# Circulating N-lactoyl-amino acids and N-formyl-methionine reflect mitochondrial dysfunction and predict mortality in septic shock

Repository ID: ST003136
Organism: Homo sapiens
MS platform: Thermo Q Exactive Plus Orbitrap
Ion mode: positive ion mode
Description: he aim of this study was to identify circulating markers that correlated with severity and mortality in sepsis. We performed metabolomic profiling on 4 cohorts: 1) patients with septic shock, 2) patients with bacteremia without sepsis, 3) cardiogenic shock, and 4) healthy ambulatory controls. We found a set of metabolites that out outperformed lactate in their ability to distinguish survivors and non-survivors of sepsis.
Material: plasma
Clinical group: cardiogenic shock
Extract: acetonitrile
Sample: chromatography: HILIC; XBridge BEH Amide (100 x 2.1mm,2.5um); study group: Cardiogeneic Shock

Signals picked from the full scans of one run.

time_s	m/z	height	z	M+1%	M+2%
181	136.062	2.3e5	-	-	-
181	479.229	2.0e5	1	29	-
181	141.139	1.7e5	-	-	-
181	494.285	1.5e5	1	29	-
181	581.239	1.4e5	-	-	-
181	245.186	1.1e5	-	-	-
181	582.244	9.3e4	-	-	-
181	359.124	9.0e4	-	-	-
181	526.264	7.6e4	1	27	-
181	162.058	7.0e4	-	-	-
181	605.236	6.9e4	1	33	-
181	583.756	5.5e4	-	-	-
181	687.227	4.9e4	-	-	-
181	215.070	4.8e4	-	-	-
182	122.081	3.0e5	-	-	-
182	145.076	8.0e4	-	-	-
182	218.048	6.5e4	-	-	-
182	665.244	5.8e4	-	-	-
182	175.054	5.1e4	-	-	-
182	303.095	4.1e4	-	-	-
182	216.123	4.0e4	-	-	-
182	246.108	3.6e4	-	-	-
184	273.084	3.4e5	1	12	-
184	289.058	4.8e4	-	-	-
185	107.967	4.8e4	-	-	-
185	128.953	4.2e4	-	-	-
186	305.197	8.3e5	1	15	-
186	224.029	4.9e5	1	12	-
186	269.126	4.3e5	1	16	-
186	308.183	1.6e5	-	-	-
186	104.992	1.6e5	-	-	-
186	285.100	1.3e5	-	-	-
186	240.003	8.4e4	-	-	-
186	403.087	6.7e4	-	-	-
186	441.124	4.9e4	-	-	-
186	586.360	4.5e4	-	-	-
186	202.086	4.4e4	-	-	-
186	608.341	3.9e4	-	-	-
187	175.002	9.2e5	1	6	-
187	295.066	4.4e5	-	-	-
187	174.103	2.2e5	-	-	-
187	181.010	1.1e5	-	-	-
187	200.054	1.1e5	-	-	-
187	137.040	8.1e4	-	-	-
187	160.025	5.5e4	-	-	-
187	425.069	5.3e4	-	-	-
189	286.188	1.6e5	-	-	-
189	125.071	1.5e5	-	-	-
189	181.061	8.9e4	-	-	-
189	267.009	5.1e4	-	-	-
189	217.072	4.8e4	-	-	-
189	168.066	4.5e4	-	-	-
190	138.043	3.3e5	-	-	-
190	190.050	3.0e5	1	7	-
190	144.081	1.3e5	-	-	-
190	106.037	8.0e4	-	-	-
190	183.076	5.8e4	-	-	-
190	501.100	5.0e4	-	-	-
190	233.092	4.8e4	-	-	-
190	71.549	3.7e4	-	-	-
191	360.203	7.1e5	1	20	-
191	245.077	6.4e5	-	-	-
191	80.948	4.3e5	-	-	-
191	118.065	4.0e5	-	-	-
191	257.113	3.9e5	-	-	-
191	146.060	3.1e5	-	-	-
191	274.201	2.3e5	-	-	-
191	82.945	2.2e5	-	-	-
191	396.162	2.1e5	-	-	-
191	248.141	1.8e5	-	-	-
191	138.055	1.7e5	-	-	-
191	267.058	1.7e5	-	-	-
191	364.161	1.6e5	-	-	-
191	325.017	1.5e5	-	-	-
191	96.922	1.5e5	-	-	-
191	491.210	9.6e4	-	-	-
191	337.142	9.4e4	-	-	-
191	479.118	8.8e4	-	-	-
191	412.284	7.9e4	-	-	-
192	114.108	5.1e5	-	-	-
192	158.117	3.7e5	-	-	-
192	193.163	2.5e5	-	-	-
192	145.079	2.4e5	-	-	-
192	563.379	2.0e5	-	-	-
192	473.239	2.0e5	-	-	-
192	86.071	1.8e5	-	-	-
192	254.159	1.7e5	-	-	-
192	299.149	5.1e4	-	-	-
193	172.119	1.0e6	-	-	-
193	370.172	4.6e5	-	-	-
193	370.208	8.5e4	-	-	-
193	98.071	8.3e4	-	-	-
194	152.022	4.7e5	-	-	-
194	112.050	4.5e5	-	-	-
194	490.207	3.5e5	-	-	-
194	307.065	2.1e5	-	-	-
194	591.264	1.5e5	-	-	-
196	603.265	6.0e5	1	38	-
196	371.166	4.6e5	-	-	-
196	226.082	3.2e5	-	-	-
196	208.133	1.6e5	-	-	-
196	72.044	9.6e4	-	-	-
197	339.141	7.0e5	-	-	-
197	99.043	3.0e5	-	-	-
197	302.196	2.4e5	-	-	-
197	258.108	2.3e5	-	-	-
197	155.093	1.4e5	-	-	-
198	86.071	4.1e5	-	-	-
198	279.131	3.0e5	-	-	-
198	256.300	1.4e5	-	-	-
199	104.107	1.5e5	-	-	-
199	356.192	9.7e4	-	-	-
199	874.075	8.5e4	-	-	-
200	114.074	9.4e5	-	-	-
200	248.058	1.4e5	-	-	-
200	71.048	1.1e5	-	-	-
201	284.185	5.8e5	1	15	-
201	330.227	3.7e5	1	25	-
201	127.123	1.6e5	-	-	-
201	102.066	1.5e5	-	-	-
201	167.069	1.3e5	-	-	-
201	425.188	7.3e4	-	-	-
201	220.133	7.0e4	-	-	-
203	245.103	2.2e5	-	-	-
203	459.223	1.6e5	-	-	-
203	243.128	5.1e4	-	-	-
204	312.130	5.4e5	-	-	-
204	478.208	1.3e5	-	-	-
204	92.037	9.2e4	-	-	-
204	269.074	8.8e4	-	-	-
204	603.064	6.2e4	-	-	-
204	355.262	6.1e4	-	-	-
204	287.139	4.1e4	-	-	-
205	272.185	6.3e5	1	15	-
205	142.086	3.9e5	-	-	-
205	426.321	2.2e5	-	-	-
205	180.088	1.9e5	-	-	-
205	231.088	1.7e5	-	-	-
205	175.053	1.6e5	-	-	-
205	208.118	1.2e5	-	-	-
205	97.028	1.0e5	-	-	-
205	321.119	1.0e5	-	-	-
205	223.096	9.8e4	-	-	-
205	585.269	8.6e4	1	57	-
205	181.086	6.8e4	-	-	-
205	373.273	6.7e4	-	-	-
205	328.211	5.1e4	-	-	-
205	449.337	4.9e4	-	-	-
206	160.133	6.3e5	1	9	-
206	106.086	5.3e5	-	-	-
206	257.149	3.9e5	1	16	-
206	314.107	3.6e5	-	-	-
206	229.082	3.4e5	-	-	-
206	236.130	3.3e5	-	-	-
206	114.128	3.1e5	-	-	-
206	133.049	2.0e5	-	-	-
206	156.077	1.5e5	-	-	-
206	157.061	1.4e5	-	-	-
206	211.131	1.3e5	-	-	-
206	248.128	1.3e5	-	-	-
206	211.071	1.3e5	-	-	-
206	233.092	1.3e5	-	-	-
206	212.074	1.2e5	-	-	-
206	158.045	1.1e5	-	-	-
206	192.123	8.2e4	-	-	-
206	313.111	8.1e4	-	-	-
206	130.159	7.4e4	-	-	-
206	609.055	7.1e4	-	-	-
206	235.133	6.9e4	-	-	-
206	192.065	6.7e4	-	-	-
206	93.021	4.9e4	-	-	-
206	351.066	4.1e4	-	-	-
206	218.119	4.1e4	-	-	-
206	155.081	4.0e4	-	-	-
206	364.142	3.7e4	-	-	-
207	254.117	5.4e5	1	18	-
207	181.061	3.4e5	-	-	-
207	137.071	2.6e5	-	-	-
207	159.051	1.9e5	-	-	-
207	133.076	1.8e5	-	-	-
207	174.055	1.3e5	-	-	-
207	94.065	9.8e4	-	-	-
207	122.096	9.6e4	-	-	-
207	83.085	8.6e4	-	-	-
207	152.057	7.7e4	-	-	-
207	164.057	7.2e4	-	-	-
207	174.149	7.2e4	-	-	-
207	201.087	4.5e4	-	-	-
209	88.076	4.8e5	-	-	-
209	125.163	4.0e5	-	-	-
209	194.118	2.9e5	-	-	-
209	139.050	2.0e5	-	-	-
209	259.092	2.0e5	-	-	-
209	176.128	1.3e5	-	-	-
209	233.128	1.1e5	-	-	-
209	361.273	1.0e5	-	-	-
209	498.342	9.3e4	-	-	-
209	223.071	7.4e4	-	-	-
209	140.034	4.7e4	-	-	-
210	127.073	5.2e5	-	-	-
210	665.245	1.4e5	1	42	-
210	224.128	7.4e4	-	-	-
210	318.227	6.1e4	-	-	-
210	247.133	4.1e4	-	-	-
210	718.022	3.6e4	-	-	-
211	469.208	1.6e5	1	29	-
211	279.097	7.3e4	-	-	-
211	119.126	4.6e4	-	-	-
212	603.292	5.2e5	1	31	-
212	303.086	3.8e5	1	19	-
212	621.303	3.1e5	1	34	-
212	377.145	3.1e5	1	22	-
212	583.324	1.6e5	-	-	-
212	581.309	1.2e5	1	35	-
212	601.335	1.0e5	-	-	-
212	638.329	8.3e4	-	-	-
212	599.319	8.2e4	-	-	-
212	165.038	5.1e4	-	-	-
212	98.984	5.1e4	-	-	-
214	126.066	6.4e5	-	-	-
214	298.114	3.6e5	1	13	-
214	579.293	3.2e5	1	32	-
214	154.072	2.9e5	-	-	-
214	133.032	2.2e5	-	-	-
214	597.303	2.2e5	-	-	-
214	102.128	1.4e5	-	-	-
214	79.228	1.3e5	-	-	-
214	584.258	9.3e4	-	-	-
214	660.063	8.5e4	-	-	-
214	337.274	7.6e4	-	-	-
214	240.071	7.6e4	-	-	-
214	285.027	7.3e4	-	-	-
214	165.076	5.6e4	-	-	-
214	206.102	5.5e4	-	-	-
214	315.134	5.0e4	-	-	-
214	103.021	4.7e4	-	-	-
214	182.052	4.7e4	-	-	-
214	875.071	4.6e4	-	-	-
214	78.784	4.6e4	-	-	-
215	150.113	5.5e5	-	-	-
215	158.118	3.4e5	-	-	-
215	589.302	2.4e5	1	35	-
215	485.268	2.0e5	-	-	-
215	182.067	1.7e5	-	-	-
215	192.069	1.2e5	-	-	-
215	551.061	1.2e5	-	-	-
215	112.112	1.1e5	-	-	-
215	607.058	9.9e4	-	-	-
215	164.046	7.7e4	-	-	-
215	99.044	7.4e4	-	-	-
215	296.149	7.2e4	-	-	-
215	207.049	7.0e4	-	-	-
215	633.356	5.7e4	-	-	-
215	447.050	5.4e4	-	-	-
215	104.053	3.6e4	-	-	-
216	112.051	4.8e5	-	-	-
216	197.128	2.9e5	1	11	-
216	552.059	1.7e5	-	-	-
216	303.170	1.5e5	-	-	-
216	476.191	1.1e5	-	-	-
216	133.043	7.7e4	-	-	-
216	227.175	6.8e4	-	-	-
216	337.050	5.7e4	-	-	-
216	194.070	4.3e4	-	-	-
216	71.037	3.9e4	-	-	-
217	342.044	9.2e5	-	-	-
217	509.335	7.5e5	1	27	-
217	179.040	7.2e5	-	-	-
217	177.043	7.1e5	-	-	-
217	285.047	6.1e5	-	-	-
217	245.150	5.1e5	1	10	-
217	287.044	4.0e5	-	-	-
217	283.050	3.9e5	-	-	-
217	389.056	3.1e5	-	-	-
217	167.091	2.7e5	-	-	-
217	478.197	2.4e5	1	30	-
217	344.041	2.3e5	-	-	-
217	181.037	2.1e5	-	-	-
217	219.076	2.0e5	-	-	-
217	323.135	1.7e5	-	-	-
217	554.056	1.7e5	1	51	43
217	259.104	1.7e5	-	-	-
217	230.047	1.2e5	-	-	-
217	83.049	1.1e5	-	-	-
217	98.060	9.8e4	-	-	-
217	510.252	9.3e4	-	-	-
217	234.041	7.1e4	-	-	-
217	254.102	5.7e4	-	-	-
217	105.090	5.5e4	-	-	-
217	483.252	5.1e4	-	-	-
217	184.118	4.9e4	-	-	-
217	111.092	4.8e4	-	-	-
217	196.067	4.7e4	-	-	-
217	101.060	4.6e4	-	-	-
217	110.035	4.3e4	-	-	-
217	270.079	3.8e4	-	-	-
217	334.092	3.6e4	-	-	-
219	391.053	6.7e5	-	-	-
219	432.311	5.9e5	1	33	-
219	395.047	3.9e5	-	-	-
219	449.337	3.2e5	1	29	-
219	707.075	2.9e5	-	-	-
219	147.065	2.6e5	-	-	-
219	454.292	1.6e5	-	-	-
219	285.005	1.5e5	-	-	-
219	129.055	1.5e5	-	-	-
219	283.008	1.4e5	-	-	-
219	285.135	1.2e5	-	-	-
219	226.107	1.2e5	-	-	-
219	630.421	1.1e5	1	32	-
219	397.044	1.1e5	-	-	-
219	550.062	9.9e4	-	-	-
219	79.006	9.9e4	-	-	-
219	301.139	9.0e4	-	-	-
219	79.450	9.0e4	-	-	-
219	450.321	8.6e4	-	-	-
219	341.044	7.7e4	-	-	-
219	112.087	5.7e4	-	-	-
219	225.123	5.6e4	-	-	-
219	526.265	5.5e4	-	-	-
219	79.672	4.9e4	-	-	-
219	401.341	4.8e4	-	-	-
219	369.129	4.8e4	-	-	-
219	141.999	4.6e4	-	-	-
219	392.050	4.4e4	-	-	-
219	137.060	4.2e4	-	-	-
220	444.056	9.6e5	-	-	-
220	448.050	6.8e5	-	-	-
220	719.057	5.1e5	1	6	36
220	499.056	4.8e5	-	-	-
220	148.043	4.0e5	-	-	-
220	497.059	3.9e5	-	-	-
220	501.053	3.7e5	-	-	-
220	442.059	3.5e5	-	-	-
220	332.243	3.2e5	1	17	-
220	714.064	2.7e5	-	-	-
220	450.047	2.6e5	-	-	-
220	464.300	2.3e5	1	31	-
220	503.050	1.7e5	-	-	-
220	101.071	1.5e5	-	-	-
220	495.062	1.4e5	-	-	-
220	339.047	1.2e5	-	-	-
220	605.061	8.7e4	1	36	-
220	383.331	8.6e4	-	-	-
220	662.060	7.8e4	-	-	-
220	170.045	7.8e4	-	-	-
220	452.044	7.8e4	-	-	-
220	265.981	4.8e4	-	-	-
220	723.051	4.2e4	-	-	-
221	91.054	8.7e5	1	7	-
221	84.044	8.3e5	-	-	-
221	346.097	7.1e5	1	16	-
221	248.092	6.7e5	1	13	-
221	158.154	6.7e5	-	-	-
221	393.050	6.6e5	-	-	-
221	129.066	5.2e5	-	-	-
221	247.108	4.5e5	1	13	-
221	147.076	4.0e5	-	-	-
221	136.076	3.5e5	-	-	-
221	304.129	3.0e5	-	-	-
221	266.115	1.8e5	-	-	-
221	553.058	1.6e5	-	-	-
221	232.043	1.4e5	-	-	-
221	171.076	1.2e5	-	-	-
221	289.041	1.1e5	-	-	-
221	412.305	8.7e4	-	-	-
221	658.065	8.5e4	-	-	-
221	873.075	6.4e4	-	-	-
221	445.053	6.4e4	-	-	-
221	505.047	6.2e4	-	-	-
221	656.069	5.4e4	-	-	-
221	184.097	4.6e4	-	-	-
221	302.102	3.9e4	-	-	-
221	312.547	3.8e4	-	-	-
222	313.085	5.4e5	1	12	-
222	224.092	4.0e5	-	-	-
222	127.050	3.2e5	-	-	-
222	593.333	3.1e5	1	37	-
222	100.051	2.8e5	-	-	-
222	207.113	2.4e5	-	-	-
222	114.055	2.3e5	-	-	-
222	76.039	2.0e5	-	-	-
222	205.064	1.7e5	-	-	-
222	113.107	1.5e5	-	-	-
222	124.039	1.4e5	-	-	-
222	128.045	1.2e5	-	-	-
222	302.122	1.0e5	-	-	-
222	201.077	9.7e4	-	-	-
222	126.022	9.3e4	-	-	-
222	178.086	9.1e4	-	-	-
222	600.337	8.7e4	-	-	-
222	158.081	8.6e4	-	-	-
222	159.076	8.2e4	-	-	-
222	235.108	6.7e4	-	-	-
222	90.055	6.1e4	-	-	-
222	271.227	6.0e4	-	-	-
222	559.340	4.8e4	-	-	-
222	199.144	4.7e4	-	-	-
222	108.081	4.3e4	-	-	-
222	378.176	4.3e4	-	-	-
